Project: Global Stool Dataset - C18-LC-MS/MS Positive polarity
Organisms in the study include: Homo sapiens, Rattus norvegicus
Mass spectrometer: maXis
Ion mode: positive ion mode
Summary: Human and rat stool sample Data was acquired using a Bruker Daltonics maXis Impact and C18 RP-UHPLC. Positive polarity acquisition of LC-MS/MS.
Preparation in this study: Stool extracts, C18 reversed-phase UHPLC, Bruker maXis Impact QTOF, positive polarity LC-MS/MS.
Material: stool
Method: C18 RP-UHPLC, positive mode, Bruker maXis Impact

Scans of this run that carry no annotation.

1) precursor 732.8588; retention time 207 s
260.140: 100
159.091: 96
159.111: 87
187.107: 62
288.150: 55
688.369: 43
347.204: 32
175.119: 26
217.082: 25
503.294: 23
215.136: 20
130.066: 20
270.145: 20
171.073: 19
129.063: 19
188.104: 19
412.143: 18
375.166: 17
428.222: 17
456.226: 17
504.300: 16
186.086: 16
446.276: 16
201.120: 16
639.818: 16
120.081: 15
246.156: 15
160.094: 14
229.113: 14
132.081: 14
254.148: 13
161.064: 13
589.785: 12
240.098: 12
357.169: 12
129.104: 12

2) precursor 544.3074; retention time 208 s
200.138: 100
403.095: 85
229.153: 78
203.102: 55
186.085: 53
183.112: 53
228.136: 40
155.116: 38
187.145: 34
138.091: 34
215.138: 33
159.090: 30
120.081: 29
130.050: 25
368.192: 25
189.083: 25
319.133: 24
129.102: 23
180.065: 23
407.084: 23
171.113: 22
414.191: 22
136.077: 22
204.106: 22
308.091: 21
201.121: 21
243.133: 20
404.096: 20
216.095: 20
170.060: 19
390.065: 19
369.142: 19
158.095: 18
249.080: 18
478.222: 17
227.176: 17

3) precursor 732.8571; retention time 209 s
159.112: 100
187.107: 77
159.092: 70
288.153: 69
260.137: 68
270.141: 52
187.085: 38
688.379: 37
243.134: 34
143.117: 32
217.124: 31
139.042: 30
503.299: 30
343.157: 30
175.121: 30
160.094: 29
357.153: 28
347.204: 27
364.137: 27
261.140: 26
156.081: 25
273.122: 25
403.151: 25
459.192: 25
201.123: 25
173.126: 24
309.135: 24
147.078: 24
258.113: 24
368.191: 24
244.130: 24
395.193: 24
231.097: 23
302.104: 23
130.064: 23
504.304: 23

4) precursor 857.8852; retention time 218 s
204.087: 100
126.055: 63
191.100: 47
159.090: 44
168.065: 32
138.055: 29
187.107: 26
288.151: 22
205.091: 20
456.221: 18
159.112: 18
588.267: 15
707.317: 14
256.141: 14
855.386: 14
173.090: 14
732.332: 13
226.082: 13
474.235: 13
486.221: 12
304.138: 12
484.243: 12
785.353: 12
415.172: 12
387.158: 12
399.200: 12
490.206: 12
361.147: 12
464.199: 12
169.070: 12
203.103: 12
294.184: 12
244.122: 12
351.146: 12
300.128: 11
457.236: 11

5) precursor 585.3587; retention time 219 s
585.362: 100
286.174: 85
147.111: 57
229.152: 52
197.128: 48
156.011: 46
120.082: 45
130.085: 36
200.138: 35
285.023: 34
457.231: 33
129.101: 32
163.038: 32
260.195: 32
157.136: 31
143.119: 31
184.070: 31
243.130: 30
583.315: 30
169.134: 29
412.150: 29
231.107: 28
159.112: 28
258.140: 28
582.202: 27
228.132: 26
361.241: 26
166.087: 25
286.130: 25
339.205: 25
199.104: 24
242.188: 24
280.172: 24
221.126: 24
229.117: 24
201.121: 23

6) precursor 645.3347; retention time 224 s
187.144: 100
215.139: 43
156.011: 42
285.018: 29
164.071: 22
188.144: 22
182.027: 16
136.075: 14
165.054: 13
260.196: 13
159.115: 13
372.227: 13
147.113: 13
182.080: 13
140.017: 12
164.104: 12
216.139: 12
344.185: 11
102.055: 11
229.118: 11
229.153: 11
243.129: 11
387.155: 10
129.103: 10
230.116: 10
488.312: 10
228.133: 10
231.107: 10
241.083: 10
343.126: 10
301.147: 10
329.141: 9
200.104: 9
283.139: 9
110.070: 9
599.290: 9

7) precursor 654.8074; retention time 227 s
191.101: 100
159.112: 63
187.108: 47
159.092: 44
201.123: 37
288.150: 37
163.042: 25
270.142: 24
182.082: 24
120.082: 21
242.149: 20
129.105: 20
217.079: 19
215.137: 19
260.144: 19
245.114: 19
386.069: 16
173.090: 16
329.183: 16
361.144: 15
243.129: 15
474.242: 15
145.062: 13
653.268: 13
265.128: 13
177.102: 13
258.143: 13
274.118: 13
285.151: 13
310.134: 13
147.075: 13
272.168: 12
313.120: 12
475.228: 12
489.185: 12
160.112: 12

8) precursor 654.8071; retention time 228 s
191.101: 100
159.112: 73
159.091: 44
653.244: 32
173.093: 27
230.109: 26
622.023: 26
428.246: 25
189.084: 25
129.064: 24
234.128: 24
269.130: 24
203.102: 23
243.130: 22
279.142: 22
288.147: 22
653.275: 21
179.114: 21
284.124: 21
410.192: 21
201.120: 20
120.080: 20
315.122: 20
417.190: 20
222.118: 20
451.131: 20
164.071: 19
129.101: 19
261.147: 19
156.012: 18
171.110: 18
213.087: 18
329.173: 18
270.116: 18
228.130: 18
187.077: 18

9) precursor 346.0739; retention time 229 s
228.101: 100
200.107: 64
283.131: 43
136.079: 39
209.058: 38
185.166: 35
210.132: 32
217.070: 31
300.121: 31
162.054: 31
197.112: 31
239.137: 30
172.078: 29
330.103: 29
147.080: 29
140.016: 28
292.223: 28
165.049: 27
263.080: 27
154.094: 27
285.201: 27
191.071: 27
216.107: 27
299.095: 27
128.049: 26
152.072: 26
178.046: 26
199.181: 26
157.132: 25
195.057: 24
328.156: 24
227.080: 23
339.222: 23
201.166: 22
344.155: 22
120.084: 22

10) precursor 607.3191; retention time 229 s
272.173: 100
159.091: 64
255.147: 46
130.065: 30
170.060: 27
258.108: 22
273.179: 22
144.078: 21
227.153: 20
132.079: 19
187.084: 19
385.252: 19
200.143: 18
300.169: 18
530.221: 18
514.297: 15
255.108: 15
256.152: 14
186.088: 13
513.193: 12
325.153: 12
198.126: 12
273.117: 12
140.080: 11
136.076: 11
175.119: 11
384.154: 11
402.166: 11
169.060: 11
203.121: 10
228.155: 10
116.069: 10
163.039: 10
156.075: 10
448.725: 10
160.093: 10

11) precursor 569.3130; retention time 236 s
569.314: 100
245.111: 24
129.102: 19
213.156: 16
229.154: 14
173.126: 13
183.151: 12
120.080: 10
216.093: 10
217.092: 10
187.068: 10
262.109: 10
239.105: 10
102.055: 9
199.105: 9
231.178: 9
230.139: 9
274.096: 9
136.076: 9
197.129: 8
211.141: 8
288.145: 8
137.059: 8
110.076: 8
196.096: 8
221.095: 8
232.069: 8
273.145: 8
360.150: 7
128.106: 7
244.128: 7
408.220: 7
188.073: 7
373.133: 7
219.136: 7
201.118: 7

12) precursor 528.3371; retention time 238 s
229.154: 100
201.122: 99
173.128: 46
143.118: 42
120.080: 29
229.117: 28
215.137: 25
197.128: 24
169.096: 22
171.112: 19
136.075: 18
199.108: 18
187.144: 17
159.094: 17
185.165: 17
284.171: 17
300.155: 17
205.092: 16
227.103: 16
129.102: 16
169.133: 16
187.106: 16
525.275: 16
155.080: 16
263.137: 15
510.173: 14
319.126: 14
172.116: 14
137.057: 13
335.167: 13
399.208: 13
231.111: 12
108.078: 12
328.217: 12
390.198: 12
257.129: 12

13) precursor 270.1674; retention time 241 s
184.111: 100
212.107: 71
185.118: 44
170.105: 26
107.048: 22
156.088: 22
252.167: 21
130.063: 21
121.064: 20
137.067: 19
255.106: 19
211.059: 17
201.121: 16
254.080: 16
224.175: 15
180.098: 14
128.071: 14
214.122: 14
182.153: 14
162.095: 13
173.062: 13
142.064: 13
193.135: 13
133.096: 13
251.097: 13
184.150: 13
141.102: 13
154.162: 13
203.048: 12
248.057: 12
107.095: 12
171.131: 12
93.057: 12
131.968: 12
163.076: 12
168.081: 12

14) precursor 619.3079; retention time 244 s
540.006: 100
558.017: 40
477.991: 39
475.995: 28
393.971: 23
304.096: 19
455.986: 19
413.976: 15
229.154: 13
331.951: 13
289.943: 12
415.971: 11
353.954: 11
163.039: 10
351.960: 9
541.003: 9
373.963: 9
488.209: 9
619.304: 8
375.134: 8
329.957: 8
269.936: 7
290.927: 7
247.931: 7
189.090: 7
291.935: 7
303.094: 7
244.092: 6
261.157: 6
132.101: 6
186.961: 6
457.981: 6
337.146: 6
617.248: 6
354.935: 6
136.076: 6

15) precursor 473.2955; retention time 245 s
215.138: 100
201.123: 73
243.132: 60
223.069: 45
120.080: 44
141.099: 35
136.075: 31
214.108: 31
197.131: 31
217.133: 30
458.147: 29
184.105: 29
213.121: 28
211.107: 28
277.159: 28
185.096: 27
229.119: 26
455.149: 26
170.096: 26
285.123: 26
162.091: 25
266.128: 25
200.136: 24
310.134: 24
440.130: 24
205.050: 24
307.107: 24
102.057: 24
242.146: 23
150.082: 23
198.125: 23
244.133: 23
345.195: 23
301.088: 22
170.063: 22
385.130: 22

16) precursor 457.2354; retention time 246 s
457.235: 100
120.083: 60
215.140: 47
263.103: 45
201.123: 44
136.076: 42
147.116: 41
110.072: 34
144.102: 32
159.092: 32
105.071: 31
261.091: 29
400.096: 29
443.191: 28
439.181: 26
277.144: 25
332.223: 25
406.130: 25
124.054: 24
173.125: 24
157.049: 24
283.071: 23
169.062: 23
165.057: 23
171.112: 23
208.095: 23
351.163: 23
199.087: 22
322.213: 22
188.079: 22
229.118: 22
129.102: 22
198.111: 22
221.132: 22
213.096: 21
246.115: 21

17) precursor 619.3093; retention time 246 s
540.006: 100
477.986: 45
558.015: 34
393.967: 32
455.987: 21
413.973: 20
415.975: 15
475.991: 15
304.093: 15
351.960: 13
201.123: 12
180.102: 12
147.077: 10
357.177: 10
541.010: 9
125.990: 9
136.074: 9
352.944: 8
129.101: 8
143.116: 8
478.977: 8
331.954: 8
457.982: 8
353.955: 7
244.126: 7
289.940: 7
244.092: 7
242.146: 7
414.976: 7
173.129: 7
215.142: 7
163.035: 7
247.075: 6
494.011: 6
238.088: 6
165.054: 6

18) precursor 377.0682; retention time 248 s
120.080: 100
165.054: 52
217.138: 23
121.082: 22
132.080: 17
263.140: 16
219.148: 15
172.115: 13
116.070: 12
104.052: 10
167.019: 10
189.105: 10
195.010: 10
123.044: 9
182.113: 9
279.171: 9
166.121: 9
91.053: 9
197.024: 9
220.154: 8
215.134: 8
135.044: 7
294.105: 7
136.077: 7
225.125: 7
118.066: 7
182.081: 7
199.095: 7
260.133: 7
128.124: 7
130.062: 7
285.108: 7
275.036: 7
143.118: 7
225.089: 6
129.098: 6

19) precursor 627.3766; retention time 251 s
185.164: 100
213.160: 72
342.207: 66
401.240: 61
129.103: 53
215.138: 42
243.140: 38
169.097: 32
233.149: 29
314.170: 27
413.244: 25
201.087: 25
143.119: 25
186.124: 24
132.100: 22
343.212: 22
624.028: 21
270.144: 20
383.228: 20
441.281: 20
110.071: 19
625.344: 19
171.112: 18
300.152: 18
324.201: 18
245.114: 18
163.038: 18
270.179: 18
187.143: 17
402.245: 17
180.102: 17
226.155: 16
314.210: 16
244.166: 16
397.183: 15
315.169: 15

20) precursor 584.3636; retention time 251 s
229.153: 100
199.178: 52
227.175: 36
129.100: 26
181.097: 17
120.080: 15
209.094: 15
202.086: 15
210.090: 14
230.157: 14
355.131: 14
201.125: 14
180.105: 14
245.071: 13
183.146: 13
582.300: 13
401.209: 13
245.111: 13
173.124: 12
345.208: 12
309.116: 12
200.146: 12
261.123: 12
543.246: 12
525.240: 11
325.065: 11
314.142: 11
197.124: 11
356.216: 11
130.049: 11
130.103: 11
155.082: 11
226.122: 11
281.122: 11
472.170: 11
110.069: 10

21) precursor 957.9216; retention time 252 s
234.109: 100
147.076: 76
321.140: 47
523.239: 32
130.049: 30
262.117: 26
422.186: 24
136.075: 21
235.115: 18
285.119: 17
525.229: 16
185.089: 16
359.173: 15
216.095: 14
524.242: 13
203.099: 13
404.176: 13
658.294: 12
392.187: 12
410.203: 12
303.129: 11
360.185: 11
423.187: 11
282.141: 11
341.150: 11
272.126: 11
683.290: 10
855.348: 10
696.811: 9
716.303: 9
171.072: 8
120.080: 8
322.143: 8
161.095: 8
148.081: 8
157.064: 8

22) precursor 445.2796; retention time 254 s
321.204: 100
428.133: 85
445.280: 64
180.100: 40
221.129: 40
276.206: 25
320.196: 21
429.137: 20
126.092: 20
120.080: 17
255.066: 16
194.103: 15
195.112: 15
207.113: 15
149.106: 15
321.074: 14
322.208: 14
166.086: 14
410.122: 13
235.145: 12
262.166: 11
208.119: 11
193.103: 11
154.049: 11
269.079: 10
177.098: 10
213.085: 10
237.133: 10
176.070: 9
110.072: 9
177.140: 9
333.154: 9
188.072: 9
181.104: 9
222.128: 9
162.110: 8

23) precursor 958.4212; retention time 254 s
234.111: 100
130.050: 67
523.234: 56
321.137: 53
422.185: 45
147.076: 43
303.127: 40
136.077: 27
429.142: 27
376.098: 25
596.279: 25
159.067: 25
357.175: 25
199.074: 24
217.080: 24
789.357: 24
163.038: 22
263.157: 22
216.094: 22
284.068: 22
378.160: 22
359.169: 22
334.126: 21
203.109: 21
372.119: 21
692.795: 21
373.172: 20
267.103: 20
624.273: 20
266.051: 20
306.171: 19
434.114: 19
563.298: 19
587.274: 19
636.289: 19
229.158: 19

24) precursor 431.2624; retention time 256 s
307.189: 100
308.191: 31
431.263: 30
195.112: 26
120.079: 26
180.100: 24
288.132: 24
221.127: 17
159.089: 15
201.122: 15
243.065: 13
270.122: 13
136.076: 13
262.191: 13
306.180: 12
207.112: 12
138.091: 12
272.142: 11
205.088: 11
298.069: 11
325.152: 10
166.086: 10
203.118: 10
137.057: 10
187.108: 10
274.114: 9
189.142: 9
116.070: 9
143.120: 9
170.064: 9
414.116: 9
317.179: 9
149.107: 9
215.073: 8
146.058: 8
229.126: 8

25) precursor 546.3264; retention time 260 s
187.108: 100
219.148: 83
120.080: 60
247.143: 34
215.136: 25
136.076: 22
177.053: 21
300.189: 21
180.102: 20
102.054: 20
159.090: 20
301.154: 17
129.106: 16
140.016: 16
182.076: 16
203.106: 15
264.141: 15
237.124: 15
244.097: 15
152.071: 15
246.110: 15
147.045: 15
273.128: 15
173.130: 14
411.222: 14
197.132: 14
175.120: 14
248.142: 14
343.115: 14
271.107: 14
293.111: 13
143.120: 13
226.116: 13
309.114: 13
292.121: 13
396.201: 13

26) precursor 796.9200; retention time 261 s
339.167: 100
452.249: 53
329.188: 48
340.168: 31
453.253: 28
457.251: 23
342.204: 21
187.106: 21
552.316: 20
163.041: 20
212.106: 20
175.116: 19
185.092: 19
241.079: 19
283.058: 18
175.038: 17
110.069: 17
618.208: 17
712.406: 17
533.186: 17
213.162: 17
120.080: 16
680.349: 16
630.242: 16
210.090: 15
769.427: 15
228.133: 15
155.030: 15
319.168: 15
331.125: 15
129.102: 14
308.117: 14
211.107: 14
229.153: 14
442.207: 14
254.076: 14

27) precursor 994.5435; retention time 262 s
768.376: 100
769.375: 40
994.545: 19
671.327: 16
768.459: 9
574.270: 8
211.141: 7
227.171: 6
180.100: 6
770.385: 6
110.069: 6
771.384: 5
991.469: 5
361.203: 5
508.238: 5
637.263: 5
672.324: 5
867.272: 5
992.359: 5
443.169: 5
263.131: 4
406.218: 4
395.123: 4
773.331: 4
401.074: 4
421.281: 4
379.217: 4
637.303: 4
645.946: 4
401.134: 4
650.258: 4
347.140: 4
545.665: 4
714.725: 4
199.107: 4
468.164: 4

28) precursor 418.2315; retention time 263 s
294.156: 100
293.147: 30
180.102: 28
418.227: 21
295.159: 20
193.095: 13
159.091: 10
129.100: 8
166.085: 8
147.093: 7
249.160: 7
120.081: 7
276.145: 7
188.073: 7
166.119: 6
149.096: 5
296.164: 5
206.075: 5
293.211: 5
155.084: 5
194.115: 5
400.138: 5
206.041: 5
136.074: 5
207.112: 5
252.125: 5
148.102: 4
311.235: 4
181.106: 4
282.112: 4
416.167: 4
210.089: 4
333.158: 4
214.125: 4
280.071: 4
160.072: 4

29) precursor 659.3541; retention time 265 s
229.154: 100
226.153: 44
228.097: 41
175.071: 24
157.061: 23
246.106: 22
493.281: 21
147.077: 17
333.140: 17
268.129: 16
129.100: 15
315.129: 15
376.221: 15
159.079: 14
230.157: 14
307.210: 13
313.189: 12
136.076: 12
493.790: 12
227.156: 12
183.148: 10
559.330: 10
217.135: 9
181.097: 9
131.077: 9
244.094: 9
200.105: 8
426.201: 8
199.062: 8
250.117: 8
286.138: 8
377.227: 8
472.293: 8
172.108: 8
102.053: 8
173.129: 8

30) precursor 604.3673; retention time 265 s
215.138: 100
199.179: 42
378.201: 38
136.074: 35
227.174: 34
216.138: 24
129.103: 23
235.110: 21
180.098: 21
261.124: 20
110.071: 19
379.211: 18
187.102: 17
156.076: 16
116.074: 16
185.093: 15
233.126: 14
188.071: 13
301.116: 13
363.168: 12
453.232: 12
155.086: 12
181.069: 12
153.055: 11
213.082: 11
438.182: 11
261.161: 11
297.154: 11
601.241: 11
140.069: 11
314.092: 11
143.118: 11
216.104: 11
331.161: 11
407.155: 11
138.092: 10

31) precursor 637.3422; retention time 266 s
229.155: 100
216.122: 45
234.131: 35
180.101: 29
345.180: 29
297.159: 28
327.170: 28
264.123: 24
356.146: 23
373.175: 23
325.154: 23
136.075: 20
139.038: 19
263.137: 18
303.135: 17
337.149: 17
185.131: 16
166.087: 16
157.132: 15
201.120: 15
380.177: 15
356.159: 14
553.296: 14
635.256: 14
230.154: 13
116.065: 13
198.113: 13
326.154: 13
163.124: 13
355.165: 12
217.135: 12
199.106: 12
229.052: 12
363.191: 12
228.100: 12
120.081: 11

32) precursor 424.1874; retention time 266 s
180.101: 100
124.076: 16
303.170: 15
208.097: 14
181.104: 12
304.172: 6
166.085: 5
110.072: 5
298.129: 5
162.092: 5
116.071: 4
120.081: 4
404.221: 4
424.188: 4
172.115: 3
136.075: 3
302.146: 3
286.146: 3
237.120: 3
195.147: 3
257.123: 3
130.087: 3
270.112: 3
381.139: 3
129.105: 3
189.105: 3
138.091: 3
147.112: 3
263.099: 3
150.057: 3
147.040: 3
207.118: 3
311.207: 3
107.048: 3
218.105: 3
121.084: 3

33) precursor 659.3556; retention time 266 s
229.153: 100
228.096: 53
226.154: 44
157.060: 40
175.070: 33
230.159: 24
120.080: 20
246.108: 19
129.103: 19
136.077: 18
315.130: 18
147.076: 16
412.254: 16
333.140: 15
376.220: 14
268.127: 14
159.075: 14
286.139: 14
171.112: 11
493.782: 11
472.290: 11
217.135: 11
493.295: 11
610.357: 11
157.096: 10
116.070: 10
176.076: 10
183.147: 10
444.297: 10
137.063: 10
313.182: 10
511.293: 9
201.124: 9
592.343: 9
185.095: 9
536.798: 8

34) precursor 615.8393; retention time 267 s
229.153: 100
159.076: 62
226.154: 38
230.159: 38
131.082: 33
246.105: 32
493.785: 30
157.096: 30
185.092: 25
493.293: 22
337.149: 22
303.160: 21
129.103: 19
495.290: 19
355.133: 19
116.069: 18
472.294: 18
120.080: 18
612.380: 18
136.073: 17
610.361: 17
110.072: 17
263.144: 16
325.227: 16
297.078: 16
217.099: 15
245.115: 15
127.036: 14
228.144: 14
130.104: 14
309.125: 14
185.133: 14
242.114: 14
175.107: 14
511.293: 14
115.052: 13

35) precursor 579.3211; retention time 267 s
215.138: 100
243.132: 41
256.128: 38
132.100: 29
233.150: 25
342.198: 25
157.097: 24
387.223: 24
197.130: 24
369.213: 24
296.194: 23
155.082: 21
110.071: 21
101.070: 19
343.157: 18
120.079: 18
136.075: 17
129.065: 17
216.139: 17
159.113: 16
317.146: 16
242.111: 15
150.087: 15
159.078: 15
228.135: 14
157.131: 14
217.094: 14
130.050: 14
213.159: 14
127.084: 14
230.114: 14
314.213: 14
244.133: 14
298.178: 14
388.233: 13
212.105: 13

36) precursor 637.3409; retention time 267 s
229.154: 100
216.120: 48
136.076: 32
297.159: 30
345.177: 26
159.090: 26
292.128: 24
124.075: 23
355.169: 23
129.103: 22
327.168: 21
412.148: 21
198.087: 21
363.197: 21
120.079: 20
373.174: 20
227.098: 19
159.040: 19
217.130: 19
346.178: 19
180.101: 18
215.138: 17
228.100: 17
476.185: 17
182.116: 17
182.082: 16
262.116: 16
503.222: 16
157.134: 16
175.122: 15
207.065: 15
628.311: 15
419.156: 15
150.088: 15
230.080: 15
411.180: 15

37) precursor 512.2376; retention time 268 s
294.160: 100
212.106: 19
295.162: 19
170.095: 13
184.112: 7
512.236: 5
180.101: 3
229.153: 3
129.101: 2
390.211: 2
110.069: 2

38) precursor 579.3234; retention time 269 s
215.139: 100
120.082: 81
243.133: 71
155.080: 55
229.119: 51
229.156: 51
180.104: 47
256.131: 46
199.071: 38
136.076: 38
296.123: 38
150.096: 36
299.130: 34
155.112: 33
219.113: 32
295.160: 30
345.134: 30
132.099: 30
303.173: 30
577.276: 30
186.119: 29
270.124: 29
156.068: 29
403.165: 29
144.101: 28
170.119: 28
216.142: 28
185.130: 28
457.183: 28
159.089: 27
113.068: 26
222.126: 26
565.233: 26
324.189: 26
405.142: 26
271.125: 26

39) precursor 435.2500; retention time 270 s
435.252: 100
180.101: 92
255.156: 63
171.137: 42
120.078: 34
303.167: 33
162.113: 30
129.102: 29
184.113: 27
165.094: 26
245.077: 26
186.135: 25
256.159: 25
183.110: 25
124.076: 24
187.079: 24
286.136: 24
215.074: 23
123.050: 22
119.050: 22
212.148: 22
268.126: 22
278.106: 22
341.108: 22
127.053: 21
144.100: 21
195.062: 21
411.234: 21
280.122: 21
148.074: 20
156.076: 20
208.099: 20
217.112: 19
295.102: 19
225.057: 19
137.059: 19

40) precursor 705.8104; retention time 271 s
182.080: 100
234.122: 96
136.076: 77
260.085: 62
165.054: 62
163.036: 61
525.237: 56
262.120: 50
428.171: 49
596.278: 44
295.164: 42
410.203: 42
159.076: 38
217.097: 38
245.132: 37
235.126: 36
229.121: 36
331.118: 34
373.170: 33
203.100: 32
684.294: 32
300.137: 31
300.089: 31
359.172: 30
175.087: 28
349.044: 28
129.104: 27
335.141: 27
453.216: 27
165.085: 26
181.047: 26
299.174: 26
490.203: 26
180.102: 26
197.124: 26
248.088: 26
